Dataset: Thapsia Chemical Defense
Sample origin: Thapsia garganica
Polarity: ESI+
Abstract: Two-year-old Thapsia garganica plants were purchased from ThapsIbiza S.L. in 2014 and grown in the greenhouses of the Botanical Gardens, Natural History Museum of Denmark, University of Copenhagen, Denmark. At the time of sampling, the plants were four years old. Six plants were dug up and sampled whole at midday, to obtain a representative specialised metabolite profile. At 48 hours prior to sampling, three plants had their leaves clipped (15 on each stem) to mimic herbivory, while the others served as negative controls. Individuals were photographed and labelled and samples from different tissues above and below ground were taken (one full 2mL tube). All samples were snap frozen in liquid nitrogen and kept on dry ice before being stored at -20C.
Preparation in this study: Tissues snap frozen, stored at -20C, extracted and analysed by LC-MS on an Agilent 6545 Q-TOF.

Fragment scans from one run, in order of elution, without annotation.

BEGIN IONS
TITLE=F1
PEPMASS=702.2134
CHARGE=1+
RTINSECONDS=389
73.046 100
73.080 5
115.002 9
124.119 3
147.065 26
147.088 3
149.044 9
207.032 59
222.083 9
223.064 13
240.148 4
266.999 98
267.076 3
267.144 3
267.172 4
281.051 73
282.056 9
291.228 4
339.035 5
341.019 72
341.171 4
342.017 16
342.230 3
355.071 98
356.069 10
378.263 9
429.094 3
610.359 5
END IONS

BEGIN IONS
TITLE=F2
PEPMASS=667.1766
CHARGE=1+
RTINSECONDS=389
45.014 6
73.046 12
147.064 9
207.032 3
221.084 20
222.085 9
267.003 3
281.051 11
295.107 4
340.286 5
341.019 68
342.014 3
355.072 43
400.984 4
429.089 100
429.199 2
430.092 5
430.147 2
434.999 5
632.499 5
END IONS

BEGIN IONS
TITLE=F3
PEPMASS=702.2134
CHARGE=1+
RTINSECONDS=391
73.047 5
207.031 11
223.064 41
271.167 6
281.051 19
295.098 5
297.084 27
339.043 3
341.019 41
355.071 63
356.072 14
356.923 2
370.926 3
371.102 100
371.310 2
429.088 36
429.493 5
429.672 3
442.509 3
445.121 72
445.773 3
503.106 9
END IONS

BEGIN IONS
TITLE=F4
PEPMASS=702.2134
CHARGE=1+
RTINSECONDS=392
89.058 21
149.045 56
221.082 56
221.098 15
221.155 4
266.999 43
281.051 100
281.138 4
281.218 7
281.927 8
282.049 14
317.137 7
325.082 6
342.058 10
347.154 4
355.069 95
355.144 4
377.978 2
378.264 27
379.747 10
405.187 19
522.531 9
592.950 11
684.476 17
684.568 2
END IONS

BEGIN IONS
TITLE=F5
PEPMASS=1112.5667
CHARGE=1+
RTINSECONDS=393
51.071 1
101.070 4
101.081 1
268.276 2
399.181 1
400.231 1
606.478 1
691.377 23
691.744 8
691.936 9
692.388 38
692.474 2
692.544 3
692.818 3
692.928 5
709.399 8
709.462 1
725.511 1
767.395 11
767.460 2
768.413 8
1068.567 3
1069.177 1
1069.268 3
1076.598 2
1106.295 2
1112.567 100
END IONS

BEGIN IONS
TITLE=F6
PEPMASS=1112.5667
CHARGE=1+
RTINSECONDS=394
60.043 27
339.181 4
367.153 26
399.176 38
399.215 4
399.858 5
443.158 7
468.070 5
613.484 6
650.313 7
677.343 4
687.327 11
691.291 3
691.381 40
692.387 49
692.863 5
693.075 3
700.160 8
701.239 4
710.387 12
750.382 40
767.395 90
767.504 4
767.541 4
768.402 100
1068.521 16
1068.581 35
1112.579 20
END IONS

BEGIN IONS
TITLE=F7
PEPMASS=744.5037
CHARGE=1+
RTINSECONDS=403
60.043 100
60.084 3
101.068 28
102.091 47
102.129 3
195.871 4
260.321 4
277.254 29
277.293 6
277.318 3
END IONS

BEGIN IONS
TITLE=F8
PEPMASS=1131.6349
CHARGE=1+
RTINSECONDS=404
60.057 10
60.092 1
101.071 21
101.098 2
101.119 1
140.072 1
271.169 10
669.398 1
868.413 3
1125.239 1
1127.872 3
1127.918 1
1131.637 100
END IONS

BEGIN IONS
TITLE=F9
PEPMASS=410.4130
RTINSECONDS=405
186.222 100
187.225 97
188.239 7
336.691 2
END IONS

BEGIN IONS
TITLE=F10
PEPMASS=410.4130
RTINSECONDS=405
186.221 68
186.320 6
186.337 7
187.223 100
187.306 4
187.384 6
187.438 9
187.665 10
187.826 13
192.553 12
END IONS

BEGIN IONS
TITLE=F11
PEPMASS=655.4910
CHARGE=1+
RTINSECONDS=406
97.099 83
97.862 8
319.222 23
350.819 20
362.230 25
460.952 27
461.010 4
548.284 15
655.491 100
END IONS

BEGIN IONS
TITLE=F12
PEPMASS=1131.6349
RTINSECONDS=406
101.071 33
101.109 3
101.116 1
102.089 8
299.118 1
299.166 10
299.202 1
325.238 24
330.739 2
584.324 3
626.748 2
641.401 20
641.454 2
641.848 1
1131.628 100
END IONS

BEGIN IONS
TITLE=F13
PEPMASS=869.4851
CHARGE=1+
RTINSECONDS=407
51.075 1
186.965 1
246.032 3
377.270 7
377.326 1
534.254 4
588.296 5
593.278 21
593.376 2
593.403 1
594.002 5
594.024 3
594.189 1
663.078 2
864.243 3
864.300 1
864.632 6
866.387 1
869.483 100
END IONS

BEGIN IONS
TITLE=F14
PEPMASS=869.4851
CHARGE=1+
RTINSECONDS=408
186.220 12
533.249 6
538.745 2
592.268 5
593.275 69
593.394 1
593.984 1
595.442 4
836.592 9
867.399 1
869.483 100
END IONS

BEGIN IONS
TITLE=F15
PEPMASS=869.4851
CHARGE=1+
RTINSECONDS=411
149.134 18
149.159 4
150.898 3
592.272 18
593.278 83
593.361 6
593.415 4
593.926 3
594.175 2
594.276 3
594.499 2
624.308 4
808.569 4
843.625 3
864.495 4
869.488 100
END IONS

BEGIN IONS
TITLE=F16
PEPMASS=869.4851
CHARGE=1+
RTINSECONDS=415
102.093 20
102.106 6
103.095 5
186.218 27
593.279 31
593.327 3
593.393 2
734.299 4
734.347 1
768.943 2
829.995 22
851.567 9
864.275 2
864.797 2
865.168 11
865.219 1
869.488 100
END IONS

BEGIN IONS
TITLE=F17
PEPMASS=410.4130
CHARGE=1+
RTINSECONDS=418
45.032 32
45.050 4
57.069 61
130.156 25
186.220 100
187.225 25
END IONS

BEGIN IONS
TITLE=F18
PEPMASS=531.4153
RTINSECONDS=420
60.044 60
60.080 3
101.072 100
101.124 3
102.089 18
167.070 4
180.128 4
186.220 14
195.102 14
195.128 2
403.356 4
431.352 31
END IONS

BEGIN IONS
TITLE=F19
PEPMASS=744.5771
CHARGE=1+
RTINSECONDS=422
60.044 79
60.993 2
88.074 4
101.069 7
102.091 100
406.183 4
739.829 2
744.575 33
END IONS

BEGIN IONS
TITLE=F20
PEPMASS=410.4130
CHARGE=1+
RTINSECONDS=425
142.077 11
186.222 100
187.226 49
END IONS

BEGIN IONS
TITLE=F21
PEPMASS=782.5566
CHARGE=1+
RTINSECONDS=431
60.044 32
102.091 100
102.129 3
305.752 12
607.766 3
END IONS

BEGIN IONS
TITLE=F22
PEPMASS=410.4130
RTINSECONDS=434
186.223 100
186.886 3
187.224 80
187.830 2
187.935 5
END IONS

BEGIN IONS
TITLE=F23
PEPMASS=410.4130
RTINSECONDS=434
57.070 16
130.157 14
186.163 3
186.222 100
187.224 43
188.224 5
END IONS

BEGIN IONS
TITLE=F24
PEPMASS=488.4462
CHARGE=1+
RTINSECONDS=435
58.071 4
81.068 4
83.084 16
103.050 2
121.064 100
124.980 4
138.092 83
138.153 3
186.221 13
488.448 75
END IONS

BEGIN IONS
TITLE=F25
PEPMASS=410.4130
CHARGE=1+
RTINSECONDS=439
46.488 7
186.221 100
186.288 4
186.692 3
187.225 75
187.282 4
END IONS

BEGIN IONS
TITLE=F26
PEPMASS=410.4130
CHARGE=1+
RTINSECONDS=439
130.159 30
131.161 20
186.222 100
187.225 85
189.232 31
363.040 2
END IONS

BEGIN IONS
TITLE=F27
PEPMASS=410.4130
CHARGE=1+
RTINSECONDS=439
57.067 24
58.072 23
130.159 86
131.163 82
186.219 48
187.223 100
188.202 10
188.219 3
END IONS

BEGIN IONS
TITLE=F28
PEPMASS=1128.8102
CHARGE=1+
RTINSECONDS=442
60.044 35
60.087 1
101.069 6
102.090 31
102.115 1
227.793 8
908.020 4
998.682 13
1128.809 100
END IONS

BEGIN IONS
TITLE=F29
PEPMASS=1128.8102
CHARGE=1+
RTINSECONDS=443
60.043 43
60.082 3
102.091 100
102.129 3
228.925 2
243.119 13
272.200 5
457.271 5
581.453 9
598.837 4
1010.757 2
END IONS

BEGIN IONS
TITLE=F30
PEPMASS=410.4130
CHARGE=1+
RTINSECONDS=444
186.222 100
187.225 45
188.226 11
196.124 5
END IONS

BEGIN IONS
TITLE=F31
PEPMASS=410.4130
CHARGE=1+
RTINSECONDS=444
74.097 52
130.160 69
186.220 100
187.225 70
187.826 4
187.845 7
END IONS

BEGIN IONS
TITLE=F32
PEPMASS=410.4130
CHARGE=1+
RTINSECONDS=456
186.220 100
187.225 67
189.006 3
239.149 57
239.207 2
END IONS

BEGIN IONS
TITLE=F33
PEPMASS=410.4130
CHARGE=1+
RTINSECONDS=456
75.099 10
186.221 92
187.224 100
188.227 23
189.231 3
END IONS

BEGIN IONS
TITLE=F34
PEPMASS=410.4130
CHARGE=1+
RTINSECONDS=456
41.037 59
131.166 62
186.220 100
187.225 94
END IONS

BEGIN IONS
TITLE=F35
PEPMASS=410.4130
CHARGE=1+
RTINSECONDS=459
83.093 6
186.221 100
186.863 12
186.891 6
187.224 52
188.063 2
243.133 4
END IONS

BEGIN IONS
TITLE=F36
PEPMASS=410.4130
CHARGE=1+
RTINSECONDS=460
65.003 2
186.222 71
187.149 3
187.224 100
187.944 4
189.230 10
END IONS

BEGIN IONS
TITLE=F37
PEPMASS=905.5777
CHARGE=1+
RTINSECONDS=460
102.092 5
582.645 3
613.419 2
627.276 1
767.274 2
804.509 5
804.597 8
805.620 1
900.490 2
901.400 1
905.581 100
END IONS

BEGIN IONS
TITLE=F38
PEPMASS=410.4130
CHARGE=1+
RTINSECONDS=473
186.224 45
186.804 4
187.025 6
187.225 100
187.935 4
188.227 4
393.316 8
END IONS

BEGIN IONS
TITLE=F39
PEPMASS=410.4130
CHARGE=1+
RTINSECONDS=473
45.971 4
130.157 7
131.160 17
186.221 100
186.913 8
186.929 9
187.227 92
311.679 2
END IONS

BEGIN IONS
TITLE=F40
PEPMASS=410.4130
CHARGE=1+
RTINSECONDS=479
60.045 21
97.924 5
98.059 10
186.221 100
187.226 70
188.006 3
188.110 2
END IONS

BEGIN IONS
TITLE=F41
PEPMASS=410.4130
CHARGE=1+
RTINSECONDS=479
57.068 21
128.141 27
131.163 87
186.221 98
187.224 100
188.225 50
END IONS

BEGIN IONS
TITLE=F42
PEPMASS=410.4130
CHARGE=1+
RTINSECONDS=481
57.069 8
186.221 100
186.965 5
187.226 73
188.230 20
END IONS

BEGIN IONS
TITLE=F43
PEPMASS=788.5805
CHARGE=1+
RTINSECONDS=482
60.044 100
60.068 7
60.083 5
60.093 3
87.043 14
102.091 17
102.134 5
339.289 13
357.066 4
592.107 4
END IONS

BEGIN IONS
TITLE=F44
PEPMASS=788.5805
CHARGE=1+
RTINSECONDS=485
60.044 100
60.072 4
102.090 78
102.124 3
103.005 2
450.912 7
513.017 2
578.057 3
615.477 12
651.717 2
788.579 51
END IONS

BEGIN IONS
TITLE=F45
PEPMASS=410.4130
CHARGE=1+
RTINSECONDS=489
51.023 11
186.222 100
187.227 21
END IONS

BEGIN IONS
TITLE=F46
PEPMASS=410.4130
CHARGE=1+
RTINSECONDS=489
57.067 7
186.222 100
187.224 65
188.230 18
END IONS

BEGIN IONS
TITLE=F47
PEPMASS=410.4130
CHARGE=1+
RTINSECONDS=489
69.069 4
185.197 4
186.221 100
186.789 3
187.224 82
END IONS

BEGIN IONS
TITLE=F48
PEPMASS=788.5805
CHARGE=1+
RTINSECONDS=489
55.923 5
60.044 77
60.084 3
101.944 3
102.091 100
102.137 2
103.946 2
345.293 4
687.622 3
788.580 40
END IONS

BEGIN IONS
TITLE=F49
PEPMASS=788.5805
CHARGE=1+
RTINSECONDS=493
60.044 32
60.057 14
102.091 100
102.141 4
493.312 5
575.802 2
788.583 10
END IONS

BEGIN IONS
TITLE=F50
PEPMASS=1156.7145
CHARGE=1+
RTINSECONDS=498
60.001 3
102.091 35
102.138 3
111.995 6
370.240 6
422.220 14
586.329 3
1134.020 5
1156.717 100
END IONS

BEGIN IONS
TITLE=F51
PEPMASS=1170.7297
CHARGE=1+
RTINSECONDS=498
60.043 16
60.077 1
102.092 38
102.130 1
521.133 2
561.477 3
614.405 13
1013.790 1
1070.738 5
1125.717 6
1164.311 4
1170.727 100
END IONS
